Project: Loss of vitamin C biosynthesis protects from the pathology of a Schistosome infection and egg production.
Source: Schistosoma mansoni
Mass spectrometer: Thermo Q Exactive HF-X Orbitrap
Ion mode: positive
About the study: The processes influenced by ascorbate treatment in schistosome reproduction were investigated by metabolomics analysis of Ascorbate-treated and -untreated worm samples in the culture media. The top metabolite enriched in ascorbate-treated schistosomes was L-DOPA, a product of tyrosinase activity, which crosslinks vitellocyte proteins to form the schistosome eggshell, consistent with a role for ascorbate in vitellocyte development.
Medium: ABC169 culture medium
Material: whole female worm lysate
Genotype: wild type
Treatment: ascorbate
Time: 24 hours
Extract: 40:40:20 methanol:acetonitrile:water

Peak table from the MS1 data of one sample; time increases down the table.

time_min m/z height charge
10.54 251.069 3.9e4 -
10.56 271.053 8.1e4 -
10.56 207.017 8.1e4 -
10.56 155.154 5.6e4 -
10.56 216.123 3.5e4 -
10.58 249.071 2.8e5 -
10.58 819.143 1.6e5 -
10.58 403.179 6.4e4 -
10.58 359.028 5.6e4 -
10.58 224.062 4.0e4 -
10.58 94.065 3.5e4 -
10.60 315.079 5.1e5 -
10.60 164.920 2.0e5 -
10.60 910.158 1.6e5 -
10.60 180.894 1.3e5 -
10.60 744.494 1.1e5 -
10.60 744.865 8.7e4 -
10.60 819.241 6.5e4 -
10.60 72.044 6.0e4 -
10.60 222.054 5.9e4 -
10.62 744.585 1.3e5 -
10.62 111.074 1.2e5 -
10.62 314.146 4.9e4 -
10.64 819.043 1.5e5 -
10.64 160.901 9.6e4 -
10.64 114.073 9.1e4 -
10.64 121.064 6.9e4 -
10.64 196.868 6.8e4 -
10.64 74.060 4.9e4 -
10.65 138.054 8.0e4 -
10.65 391.283 6.4e4 -
10.65 209.153 5.2e4 -
10.65 199.039 4.1e4 -
10.67 156.072 1.4e5 -
10.67 818.945 8.7e4 -
10.67 145.133 6.6e4 -
10.67 265.111 6.1e4 -
10.67 698.253 6.0e4 -
10.67 154.044 5.7e4 -
10.69 157.080 7.1e5 -
10.69 182.081 7.6e4 -
10.69 330.072 5.9e4 -
10.69 198.123 5.9e4 -
10.69 281.967 5.4e4 -
10.69 821.243 4.9e4 -
10.69 186.076 4.4e4 -
10.71 819.347 9.1e4 -
10.71 87.092 5.7e4 -
10.71 388.253 4.2e4 -
10.73 259.021 2.4e5 -
10.73 152.056 2.0e5 -
10.73 105.042 1.4e5 -
10.73 299.013 1.1e5 -
10.73 117.102 9.9e4 -
10.73 105.074 7.7e4 -
10.73 81.070 5.8e4 -
10.75 98.984 1.1e5 -
10.75 277.031 8.0e4 -
10.75 206.991 5.6e4 -
10.77 74.096 1.6e6 -
10.77 466.012 4.7e5 -
10.77 72.081 1.9e5 -
10.77 156.080 1.3e5 -
10.77 481.986 1.3e5 -
10.77 654.058 1.3e5 -
10.77 507.025 1.0e5 -
10.77 373.097 9.9e4 -
10.79 487.993 1.5e5 -
10.79 503.967 8.4e4 -
10.79 113.090 7.3e4 -
10.79 375.937 6.5e4 -
10.79 149.070 5.7e4 -
10.81 255.164 4.9e5 -
10.81 84.081 3.2e5 -
10.81 144.927 1.9e5 -
10.81 212.088 1.5e5 -
10.81 156.113 1.2e5 -
10.81 139.050 7.3e4 -
10.81 204.086 6.3e4 -
10.83 547.970 1.8e5 -
10.83 506.944 1.1e5 -
10.83 94.929 9.2e4 -
10.83 206.077 8.4e4 -
10.83 779.425 7.3e4 -
10.83 331.044 6.0e4 -
10.83 132.076 4.6e4 -
10.83 158.154 4.1e4 -
10.85 820.746 9.9e4 -
10.85 506.957 9.0e4 -
10.85 118.064 8.9e4 -
10.85 344.227 6.9e4 -
10.87 195.112 1.8e5 -
10.87 502.000 1.5e5 -
10.87 87.044 4.4e4 -
10.89 484.974 5.3e5 -
10.89 130.086 2.2e5 -
10.89 212.101 1.7e5 -
10.89 156.113 8.8e4 -
10.89 122.056 4.8e4 -
10.89 212.104 4.2e4 -
10.90 414.320 1.2e5 -
10.90 744.678 1.1e5 -
10.92 234.076 1.2e6 -
10.92 166.051 1.2e5 -
10.92 255.158 7.6e4 -
10.92 269.107 7.4e4 -
10.92 212.164 7.3e4 -
10.94 226.179 2.2e5 -
10.94 714.557 1.3e5 -
10.94 274.953 1.1e5 -
10.94 505.960 7.3e4 -
10.94 407.029 6.9e4 -
10.94 403.179 6.3e4 -
10.96 165.050 9.5e5 -
10.96 250.050 7.4e5 -
10.96 181.028 7.3e5 -
10.96 215.016 3.8e5 -
10.96 483.990 3.2e5 -
10.96 316.050 2.9e5 -
10.96 275.024 2.4e5 -
10.96 118.084 1.6e5 -
10.96 152.070 1.5e5 -
10.96 156.073 1.3e5 -
10.96 429.011 1.2e5 -
10.96 779.700 1.2e5 -
10.96 252.143 1.2e5 -
10.96 779.791 1.2e5 -
10.96 230.990 1.1e5 -
10.96 331.006 1.1e5 -
10.96 212.103 9.4e4 -
10.96 239.148 8.8e4 -
10.96 193.133 8.2e4 -
10.96 857.569 7.6e4 -
10.96 222.054 7.5e4 -
10.96 203.060 4.5e4 -
10.98 252.971 4.2e5 -
10.98 170.092 2.9e5 -
10.98 297.056 2.2e5 -
10.98 93.045 1.4e5 -
10.98 297.006 1.4e5 -
10.98 256.029 1.2e5 -
10.98 271.181 8.9e4 -
10.98 334.961 6.8e4 -
11.00 115.086 9.8e5 -
11.00 70.065 6.2e5 -
11.00 236.997 4.2e5 -
11.00 117.074 2.4e5 -
11.00 212.089 2.0e5 -
11.00 779.516 1.6e5 -
11.00 857.369 1.3e5 -
11.00 212.153 1.2e5 -
11.00 193.001 7.2e4 -
11.00 122.106 7.0e4 -
11.00 87.044 6.0e4 -
11.00 72.044 4.7e4 -
11.02 243.026 1.5e5 -
11.02 258.980 1.4e5 -
11.02 268.945 6.5e4 -
11.04 194.154 1.0e5 -
11.04 189.073 7.8e4 -
11.04 198.123 7.2e4 -
11.04 144.023 6.4e4 -
11.04 899.681 5.9e4 -
11.06 714.725 1.8e5 -
11.06 714.640 1.5e5 -
11.06 116.094 6.1e4 -
11.08 140.001 1.1e5 -
11.08 70.066 9.7e4 -
11.10 298.186 2.0e5 -
11.10 714.976 9.2e4 -
11.10 779.881 8.7e4 -
11.10 287.218 6.8e4 -
11.10 133.068 6.0e4 -
11.12 156.040 9.2e4 -
11.12 391.283 6.6e4 -
11.12 857.773 6.4e4 -
11.14 746.097 1.3e5 -
11.14 158.081 8.3e4 -
11.15 127.039 9.5e4 -
11.15 344.227 6.5e4 -
11.17 705.218 6.4e4 -
11.17 112.075 5.3e4 -
11.19 779.424 1.2e5 -
11.19 213.123 9.2e4 -
11.19 406.948 8.2e4 -
11.19 364.243 7.9e4 -
11.19 781.424 6.0e4 -
11.19 529.971 5.2e4 -
11.21 779.606 1.6e5 -
11.21 779.698 1.1e5 -
11.21 155.154 4.5e4 -
11.23 341.002 2.7e5 -
11.23 400.940 1.6e5 -
11.23 362.984 1.2e5 -
11.23 369.249 8.8e4 -
11.23 422.922 7.9e4 -
11.23 167.081 7.7e4 -
11.23 280.983 6.2e4 -
11.25 322.992 6.1e5 -
11.25 384.966 2.1e5 -
11.25 315.079 1.2e5 -
11.25 477.181 1.0e5 -
11.25 714.475 9.0e4 -
11.25 154.044 7.5e4 -
11.25 269.107 7.1e4 -
11.25 202.107 6.3e4 -
11.25 255.158 5.4e4 -
11.25 272.017 4.3e4 -
11.27 251.166 1.2e5 -
11.27 225.408 1.0e5 -
11.27 194.084 7.7e4 -
11.27 200.128 6.3e4 -
11.27 300.470 5.5e4 -
11.31 779.330 1.0e5 -
11.31 857.467 9.2e4 -
11.31 868.970 7.7e4 -
11.33 714.807 1.8e5 -
11.33 183.061 6.4e4 -
11.33 155.081 5.8e4 -
11.35 190.107 6.4e4 -
11.37 711.550 8.1e4 -
11.37 127.123 6.5e4 -
11.39 779.246 9.0e4 -
11.39 156.041 6.8e4 -
11.39 209.153 4.4e4 -
11.40 509.194 1.6e5 -
11.40 160.901 1.3e5 -
11.40 779.787 9.6e4 -
11.40 299.977 9.2e4 -
11.40 405.198 8.6e4 -
11.40 104.992 8.0e4 -
11.40 113.090 6.7e4 -
11.40 322.909 5.8e4 -
11.42 189.134 2.1e5 -
11.42 95.085 9.1e4 -
11.44 212.100 1.8e5 -
11.44 140.002 9.3e4 -
11.44 145.097 8.2e4 -
11.46 487.212 1.1e6 1
11.46 331.044 8.7e4 -
11.46 138.055 8.0e4 -
11.46 189.073 5.9e4 -
11.48 161.128 2.1e5 -
11.48 156.072 9.2e4 -
11.48 229.154 5.6e4 -
11.48 819.900 5.2e4 -
11.48 80.948 4.9e4 -
11.50 586.992 2.1e5 -
11.50 714.638 1.7e5 -
11.50 714.892 1.2e5 -
11.50 194.084 8.3e4 -
11.50 167.048 7.4e4 -
11.50 926.568 7.3e4 -
11.50 87.044 4.8e4 -
11.52 545.965 2.1e5 -
11.52 195.122 9.1e4 -
11.52 117.102 7.7e4 -
11.52 148.096 6.3e4 -
11.52 82.052 5.8e4 -
11.52 567.946 5.7e4 -
11.54 523.996 1.3e6 1
11.54 193.002 7.2e4 -
11.54 152.056 6.1e4 -
11.54 199.039 5.8e4 -
11.54 284.221 5.4e4 -
11.54 112.075 5.0e4 -
11.56 360.218 1.6e5 -
11.56 563.976 1.4e5 -
11.56 545.978 1.4e5 -
11.58 113.107 1.3e5 -
11.58 239.148 7.4e4 -
11.58 75.100 6.3e4 -
11.58 322.909 5.7e4 -
11.58 190.107 5.1e4 -
11.60 167.081 7.7e4 -
11.60 198.123 5.9e4 -
11.62 779.429 1.3e5 -
11.62 212.038 6.2e4 -
11.62 87.055 6.1e4 -
11.62 109.101 5.2e4 -
11.64 325.160 1.7e5 -
11.64 70.066 7.4e4 -
11.64 137.065 6.5e4 -
11.64 166.051 6.4e4 -
11.64 297.081 4.8e4 -
11.66 464.080 1.1e5 -
11.66 87.092 7.8e4 -
11.67 100.112 9.7e4 -
11.67 81.070 6.0e4 -
11.71 193.002 7.0e4 -
11.73 111.044 7.8e4 -
11.73 185.050 5.8e4 -
11.73 365.206 5.2e4 -
11.75 144.927 2.6e5 -
11.75 640.044 7.3e4 -
11.75 94.929 7.3e4 -
11.75 112.075 6.9e4 -
11.75 359.027 4.3e4 -
11.77 493.176 8.2e4 -
11.79 430.089 1.2e5 -
11.79 156.073 8.3e4 -
11.79 338.883 4.7e4 -
11.81 351.936 8.7e4 -
11.81 405.008 7.8e4 -
11.81 200.128 7.7e4 -
11.81 82.052 6.3e4 -
11.81 148.060 4.5e4 -
11.83 194.081 6.6e4 -
11.83 341.003 6.0e4 -
11.85 156.080 1.1e5 -
11.87 374.902 1.4e5 -
11.87 172.116 7.0e4 -
11.89 370.294 9.9e4 -
11.89 150.112 7.8e4 -
11.89 87.044 5.6e4 -
11.89 428.035 5.6e4 -
11.89 121.065 5.3e4 -
11.89 391.910 5.2e4 -
11.89 72.044 5.0e4 -
11.93 109.076 2.2e5 -
11.93 128.082 8.5e4 -
11.93 221.016 7.0e4 -
11.93 344.227 6.0e4 -
11.93 779.883 5.8e4 -
11.94 128.953 2.9e5 -
11.94 468.853 9.6e4 -
11.94 212.164 7.4e4 -
11.96 375.936 1.3e5 -
11.96 143.039 7.2e4 -
11.96 202.107 7.0e4 -
11.96 122.106 5.5e4 -
11.96 421.172 5.0e4 -
11.96 335.944 4.6e4 -
11.98 390.876 9.1e4 -
11.98 87.092 5.0e4 -
12.02 106.050 9.9e4 -
12.02 714.727 8.1e4 -
12.02 620.273 6.3e4 -
12.02 298.187 5.5e4 -
12.06 333.168 1.1e5 -
12.06 214.099 1.0e5 -
12.08 147.079 2.8e5 -
12.08 147.109 2.7e5 -
12.08 147.107 1.7e5 -
12.08 212.037 1.4e5 -
12.10 247.165 8.5e5 -
12.10 147.146 4.1e5 -
12.10 194.084 2.1e5 -
12.10 458.346 1.8e5 -
12.10 112.075 1.5e5 -
12.10 546.399 1.4e5 -
12.10 111.074 1.2e5 -
12.10 82.065 1.2e5 -
12.10 157.073 1.2e5 -
12.10 404.174 1.1e5 -
12.10 147.122 1.1e5 -
12.10 590.425 1.0e5 -
12.10 202.180 9.2e4 -
12.12 358.200 1.2e6 1
12.12 147.117 2.7e5 -
12.12 147.122 1.3e5 -
12.12 145.097 1.1e5 -
12.12 88.021 8.8e4 -
12.12 143.081 7.2e4 -
12.12 148.096 6.8e4 -
12.14 207.050 2.1e5 -
12.14 262.201 2.0e5 -
12.14 225.405 1.9e5 -
12.14 359.163 1.7e5 -
12.14 127.086 1.2e5 -
12.14 111.091 1.1e5 -
12.16 129.102 7.1e5 -
12.16 169.094 3.4e5 -
12.16 102.091 2.7e5 -
12.16 327.079 2.1e5 -
12.16 97.039 1.9e5 -
12.16 148.109 1.8e5 -
12.16 130.059 1.6e5 -
12.16 130.114 1.4e5 -
12.16 212.152 1.4e5 -
12.16 714.556 1.1e5 -
12.16 118.065 1.1e5 -
12.16 212.104 6.3e4 -
12.18 191.076 8.0e5 -
12.18 363.046 2.5e5 -
12.18 130.090 2.1e5 -
12.18 212.100 2.1e5 -
12.18 212.038 1.5e5 -
12.18 779.426 1.1e5 -
12.18 94.065 7.6e4 -
12.19 221.084 1.9e5 -
12.19 423.182 1.4e5 -
12.19 431.084 1.2e5 -
12.19 481.015 1.1e5 -
12.21 239.105 2.0e5 -
12.23 385.027 2.0e5 -
12.23 239.094 1.8e5 -
12.23 167.048 8.8e4 -
12.23 248.168 6.9e4 -
12.25 124.039 9.9e4 -
